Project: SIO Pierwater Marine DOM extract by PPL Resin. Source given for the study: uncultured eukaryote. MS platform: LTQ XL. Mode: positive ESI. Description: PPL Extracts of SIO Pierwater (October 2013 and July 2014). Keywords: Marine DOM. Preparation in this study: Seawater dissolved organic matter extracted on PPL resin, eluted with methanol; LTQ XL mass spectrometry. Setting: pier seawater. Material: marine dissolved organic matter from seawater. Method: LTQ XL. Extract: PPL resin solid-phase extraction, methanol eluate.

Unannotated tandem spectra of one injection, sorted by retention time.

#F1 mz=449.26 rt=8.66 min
361.234   11,
373.347   12,
375.330   14,
387.364   20,
389.350   27,
405.273   25,
417.180   100,
418.220   17,
431.262   73,
432.306   12

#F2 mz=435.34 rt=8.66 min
289.330   12,
361.311   17,
375.225   30,
389.246   13,
391.334   29,
399.155   11,
403.231   100,
404.305   26,
417.275   74,
418.291   34

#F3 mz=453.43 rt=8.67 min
322.348   19,
379.339   20,
380.281   12,
393.230   20,
394.303   9,
409.242   12,
421.205   58,
422.329   28,
435.378   100,
436.421   26

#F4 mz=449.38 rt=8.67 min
374.743   13,
375.384   24,
387.395   12,
389.220   37,
403.323   10,
405.370   36,
417.342   100,
418.323   15,
431.284   63,
432.300   11

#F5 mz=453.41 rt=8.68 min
209.120   4,
322.378   16,
379.281   9,
391.290   7,
393.312   14,
409.298   11,
417.276   6,
421.218   54,
435.372   100,
436.385   4

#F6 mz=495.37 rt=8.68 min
391.351   9,
407.206   8,
421.169   18,
433.435   9,
435.285   31,
451.285   27,
459.393   8,
463.246   100,
464.307   13,
477.303   52

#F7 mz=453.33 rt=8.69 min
322.315   16,
340.399   4,
379.212   13,
393.265   15,
394.282   4,
409.297   10,
421.225   49,
422.259   10,
435.370   100,
436.355   9

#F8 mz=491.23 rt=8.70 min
403.222   12,
417.306   17,
429.374   14,
431.267   33,
447.422   35,
458.435   15,
459.278   100,
461.411   10,
472.544   27,
473.330   57

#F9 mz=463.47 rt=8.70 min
387.172   11,
389.301   16,
401.270   15,
403.184   28,
419.352   46,
427.335   9,
431.237   100,
432.292   11,
445.279   63,
446.420   12

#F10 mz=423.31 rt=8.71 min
319.321   11,
335.257   12,
349.219   17,
361.340   11,
363.243   31,
379.222   28,
391.307   100,
392.253   32,
405.235   71,
406.376   16

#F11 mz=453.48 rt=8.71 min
365.328   9,
379.250   20,
391.397   10,
393.281   33,
409.152   18,
421.268   100,
422.319   15,
425.232   9,
435.318   86,
436.357   9

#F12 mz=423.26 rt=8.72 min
335.314   15,
347.248   13,
349.208   31,
361.349   17,
363.199   42,
379.300   27,
391.228   100,
392.320   22,
405.257   80,
406.328   22
